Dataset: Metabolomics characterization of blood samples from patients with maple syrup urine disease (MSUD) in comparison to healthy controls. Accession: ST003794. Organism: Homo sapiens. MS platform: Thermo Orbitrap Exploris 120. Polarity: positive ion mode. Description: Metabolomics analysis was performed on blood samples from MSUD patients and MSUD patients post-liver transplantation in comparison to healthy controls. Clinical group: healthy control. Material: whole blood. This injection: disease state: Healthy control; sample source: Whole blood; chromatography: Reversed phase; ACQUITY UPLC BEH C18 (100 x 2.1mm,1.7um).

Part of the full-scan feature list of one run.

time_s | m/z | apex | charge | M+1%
30 | 231.938 | 3.5e5 | - | -
30 | 448.660 | 3.5e5 | - | -
30 | 372.730 | 3.4e5 | - | -
30 | 287.014 | 3.4e5 | - | -
30 | 390.701 | 3.3e5 | - | -
30 | 252.163 | 3.1e5 | - | -
30 | 374.727 | 2.3e5 | - | -
30 | 286.784 | 2.1e5 | - | -
30 | 177.025 | 1.4e5 | - | -
30 | 215.965 | 1.3e5 | - | -
30 | 266.931 | 1.2e5 | - | -
30 | 246.784 | 1.5e6 | - | -
30 | 140.068 | 1.2e6 | - | -
30 | 201.934 | 1.1e6 | - | -
30 | 262.758 | 9.7e5 | - | -
30 | 175.144 | 8.7e5 | - | -
30 | 180.904 | 8.6e5 | - | -
30 | 260.761 | 8.5e5 | - | -
30 | 185.960 | 7.5e5 | - | -
30 | 167.022 | 6.3e5 | - | -
30 | 175.119 | 6.2e5 | - | -
30 | 180.003 | 5.7e5 | - | -
30 | 209.956 | 5.4e5 | - | -
30 | 123.594 | 5.0e5 | - | -
30 | 163.978 | 5.0e5 | - | -
30 | 195.977 | 4.9e5 | - | -
30 | 270.810 | 4.9e5 | - | -
30 | 334.693 | 4.7e5 | - | -
30 | 296.921 | 4.6e5 | - | -
30 | 193.983 | 4.1e5 | - | -
30 | 155.043 | 4.0e5 | - | -
30 | 354.879 | 3.9e5 | - | -
30 | 308.737 | 3.6e5 | - | -
30 | 324.711 | 3.5e5 | - | -
30 | 338.905 | 3.3e5 | - | -
30 | 197.103 | 3.1e5 | - | -
30 | 328.769 | 3.1e5 | - | -
30 | 344.743 | 3.0e5 | - | -
30 | 151.048 | 3.0e5 | - | -
30 | 259.892 | 2.5e5 | - | -
30 | 404.699 | 2.5e5 | - | -
30 | 414.835 | 2.3e5 | - | -
30 | 298.918 | 2.2e5 | - | -
30 | 388.725 | 2.1e5 | - | -
30 | 272.808 | 2.0e5 | - | -
30 | 386.728 | 2.0e5 | - | -
30 | 412.838 | 2.0e5 | - | -
30 | 346.740 | 2.0e5 | - | -
30 | 333.825 | 1.8e5 | - | -
30 | 312.795 | 1.7e5 | - | -
30 | 420.673 | 1.7e5 | - | -
30 | 289.897 | 1.7e5 | - | -
30 | 314.792 | 1.5e5 | - | -
30 | 267.915 | 1.5e5 | - | -
30 | 142.948 | 1.4e5 | - | -
30 | 319.848 | 1.3e5 | - | -
30 | 335.822 | 1.3e5 | - | -
30 | 488.768 | 1.2e5 | - | -
30 | 379.804 | 1.2e5 | - | -
30 | 318.719 | 1.3e6 | - | -
30 | 322.714 | 1.3e6 | - | -
30 | 302.745 | 1.2e6 | - | -
30 | 186.828 | 1.2e6 | - | -
30 | 244.787 | 1.2e6 | - | -
30 | 306.740 | 1.1e6 | - | -
30 | 452.608 | 1.1e6 | - | -
30 | 378.675 | 1.1e6 | - | -
30 | 454.605 | 1.0e6 | - | -
30 | 172.851 | 1.0e6 | - | -
30 | 436.634 | 9.2e5 | - | -
30 | 438.631 | 9.1e5 | - | -
30 | 336.691 | 8.8e5 | - | -
30 | 394.649 | 7.8e5 | - | -
30 | 188.825 | 7.5e5 | - | -
30 | 380.672 | 7.5e5 | - | -
30 | 396.646 | 7.0e5 | - | -
30 | 171.017 | 6.8e5 | - | -
30 | 468.582 | 6.5e5 | - | -
30 | 512.564 | 6.5e5 | - | -
30 | 470.579 | 6.4e5 | - | -
30 | 288.769 | 6.4e5 | - | -
30 | 456.602 | 6.2e5 | - | -
30 | 83.022 | 5.7e5 | - | -
30 | 338.688 | 5.6e5 | - | -
30 | 362.701 | 5.5e5 | - | -
30 | 376.678 | 5.5e5 | - | -
30 | 286.771 | 5.4e5 | - | -
30 | 158.922 | 5.2e5 | - | -
30 | 230.810 | 5.2e5 | - | -
30 | 510.566 | 5.1e5 | - | -
30 | 228.813 | 5.0e5 | - | -
30 | 392.652 | 5.0e5 | - | -
30 | 450.611 | 4.9e5 | - | -
30 | 420.660 | 4.8e5 | - | -
30 | 528.538 | 4.7e5 | - | -
30 | 440.628 | 4.5e5 | - | -
30 | 422.657 | 4.5e5 | - | -
30 | 264.755 | 4.4e5 | - | -
30 | 290.766 | 4.4e5 | - | -
30 | 526.540 | 4.4e5 | - | -
